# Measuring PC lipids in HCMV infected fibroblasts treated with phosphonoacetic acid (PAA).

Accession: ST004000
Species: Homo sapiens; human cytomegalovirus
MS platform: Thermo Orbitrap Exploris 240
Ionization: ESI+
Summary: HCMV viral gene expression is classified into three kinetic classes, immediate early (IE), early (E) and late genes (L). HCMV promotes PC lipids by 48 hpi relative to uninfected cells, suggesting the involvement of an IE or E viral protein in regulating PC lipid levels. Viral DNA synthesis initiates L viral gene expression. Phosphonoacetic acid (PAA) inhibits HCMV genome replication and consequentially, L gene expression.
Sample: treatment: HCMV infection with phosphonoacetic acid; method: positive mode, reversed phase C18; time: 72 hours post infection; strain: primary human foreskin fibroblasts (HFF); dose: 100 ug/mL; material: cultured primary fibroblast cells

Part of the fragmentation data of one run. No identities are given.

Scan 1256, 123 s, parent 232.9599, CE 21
abundant, 30-100%: m/z 203.0853; 219.0150
less abundant, 5-30%: m/z 91.0496; 141.0543; 150.0357; 150.8841; 160.0161; 201.0063; 203.0214

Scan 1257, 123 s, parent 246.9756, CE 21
abundant, 30-100%: m/z 203.0856; 233.0316
less abundant, 5-30%: m/z 50.9425; 54.0386; 71.9202; 215.0225

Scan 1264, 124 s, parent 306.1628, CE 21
abundant, 30-100%: m/z 203.0858; 292.0015
less abundant, 5-30%: m/z 59.9701; 80.9479; 89.9177; 91.0987; 105.8746; 111.1130; 234.2445; 261.9909

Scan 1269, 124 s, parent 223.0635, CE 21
abundant, 30-100%: m/z 223.0637
less abundant, 5-30%: m/z 99.0440; 149.0235; 164.9209; 207.0325
low abundance, 0-5%: m/z 58.0316; 191.0707; 205.1228

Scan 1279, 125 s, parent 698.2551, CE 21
abundant, 30-100%: m/z 112.8959; 221.0846; 239.0948; 295.1037; 698.2567
less abundant, 5-30%: m/z 89.9856; 96.9221; 120.1468; 149.0453; 225.0429; 276.2372; 282.7956; 299.0614; 306.0930; 369.1222; 446.8606; 531.6472

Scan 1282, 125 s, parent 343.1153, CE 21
abundant, 30-100%: m/z 343.1152
less abundant, 5-30%: m/z 203.0850; 240.2319
low abundance, 0-5%: m/z 73.0307; 114.8932; 320.2796

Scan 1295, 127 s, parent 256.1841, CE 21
abundant, 30-100%: m/z 256.1842
less abundant, 5-30%: m/z 80.9478; 194.0090
low abundance, 0-5%: m/z 88.0757

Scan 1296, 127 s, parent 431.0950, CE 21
abundant, 30-100%: m/z 431.0941
less abundant, 5-30%: m/z 274.0983
low abundance, 0-5%: m/z 50.9418; 71.0566; 98.9843; 168.0619; 273.0910; 322.7443; 342.7881; 384.9286; 413.9453

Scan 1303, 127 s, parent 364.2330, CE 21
abundant, 30-100%: m/z 60.0808; 203.0857; 332.9584
less abundant, 5-30%: m/z 65.9824; 80.0517; 80.9479; 152.1948; 350.9693

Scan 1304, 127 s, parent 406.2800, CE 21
abundant, 30-100%: m/z 102.1277; 203.0853; 332.9584
less abundant, 5-30%: m/z 335.7047; 346.9739

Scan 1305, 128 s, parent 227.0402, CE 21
abundant, 30-100%: m/z 215.0402
less abundant, 5-30%: m/z 185.0298; 197.0296; 203.0850; 213.0246; 227.0404
low abundance, 0-5%: m/z 83.0855; 102.1277; 109.1012; 151.1123; 183.0138; 201.0241; 209.1531; 209.1909; 210.1849

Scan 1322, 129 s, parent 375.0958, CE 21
abundant, 30-100%: m/z 276.9862; 291.0018; 375.0958
less abundant, 5-30%: m/z 309.0127
low abundance, 0-5%: m/z 258.9757; 272.9923

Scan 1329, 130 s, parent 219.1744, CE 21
abundant, 30-100%: m/z 219.1742
less abundant, 5-30%: m/z 203.0853
low abundance, 0-5%: m/z 84.9035; 119.8423; 164.8425; 205.0003

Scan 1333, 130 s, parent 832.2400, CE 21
abundant, 30-100%: m/z 203.0855; 355.0701; 832.2412
less abundant, 5-30%: m/z 89.0891; 112.8959; 149.0449; 185.9754; 221.0845; 239.0944; 281.0504; 299.0620; 355.0977; 359.0284; 415.0351; 429.0865; 501.2217; 584.8912; 744.0134

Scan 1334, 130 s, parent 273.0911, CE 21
abundant, 30-100%: m/z 273.0912
less abundant, 5-30%: m/z 96.9219
low abundance, 0-5%: m/z 56.0270; 107.9184; 258.9550

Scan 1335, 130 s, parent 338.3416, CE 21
abundant, 30-100%: m/z 338.3415
less abundant, 5-30%: m/z 100.9656; 102.9646; 155.8872; 157.9616; 177.9241; 244.1856; 289.9883; 308.8271

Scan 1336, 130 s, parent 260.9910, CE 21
abundant, 30-100%: m/z 85.9027; 202.0897; 238.2666; 244.2387

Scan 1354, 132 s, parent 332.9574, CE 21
abundant, 30-100%: m/z 275.0070; 276.9861; 291.0016; 305.0176; 332.9579
less abundant, 5-30%: m/z 90.9805; 236.8618; 256.9960; 258.9753; 303.0388

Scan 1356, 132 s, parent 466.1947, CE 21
abundant, 30-100%: m/z 203.0855
less abundant, 5-30%: m/z 73.0191; 77.0242; 87.0353; 138.0592; 148.9647; 210.2458

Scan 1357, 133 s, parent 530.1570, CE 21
abundant, 30-100%: m/z 124.0564; 130.8832; 335.3190; 432.2109

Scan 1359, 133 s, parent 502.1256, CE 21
abundant, 30-100%: m/z 59.0492; 76.9815; 88.1122; 113.0298; 117.0908; 175.1330; 225.2657
less abundant, 5-30%: m/z 228.1871; 240.2433

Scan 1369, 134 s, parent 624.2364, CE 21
abundant, 30-100%: m/z 142.1693; 313.1148; 369.1201; 624.2358
less abundant, 5-30%: m/z 91.8847; 192.0366; 403.3959

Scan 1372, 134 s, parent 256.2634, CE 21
abundant, 30-100%: m/z 256.2634
low abundance, 0-5%: m/z 80.9478; 82.9450; 88.0757; 194.0095; 203.0850

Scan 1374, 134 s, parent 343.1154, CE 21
abundant, 30-100%: m/z 343.1151
less abundant, 5-30%: m/z 203.0850; 240.2321
low abundance, 0-5%: m/z 76.0440; 323.2748

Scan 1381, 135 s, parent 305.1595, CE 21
abundant, 30-100%: m/z 291.0018
less abundant, 5-30%: m/z 56.0143; 58.0139; 96.9929; 100.0384; 112.1203; 129.0180; 185.0808; 259.1536; 260.9915; 275.0065; 276.9857; 305.1572

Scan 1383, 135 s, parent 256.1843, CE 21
abundant, 30-100%: m/z 256.1843
less abundant, 5-30%: m/z 194.0094
low abundance, 0-5%: m/z 80.9479; 88.0758

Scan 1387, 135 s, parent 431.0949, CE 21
abundant, 30-100%: m/z 431.0943
less abundant, 5-30%: m/z 64.0664; 98.9841; 102.0678; 273.2238; 274.0991

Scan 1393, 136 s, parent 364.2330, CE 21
abundant, 30-100%: m/z 60.0809; 332.9578
less abundant, 5-30%: m/z 63.9887; 80.9478; 162.2073; 166.9758; 245.8141; 253.9848; 278.0050; 279.0412

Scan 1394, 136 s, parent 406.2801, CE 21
abundant, 30-100%: m/z 102.1277; 332.9571
less abundant, 5-30%: m/z 141.0969; 178.8439; 196.0526; 209.0631; 274.7483

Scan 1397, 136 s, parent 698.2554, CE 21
abundant, 30-100%: m/z 203.0849; 221.0844; 698.2532
less abundant, 5-30%: m/z 100.1262; 225.0437; 226.8421; 239.0952; 295.1026; 299.0626; 325.2476; 339.3533; 369.1224; 535.4377
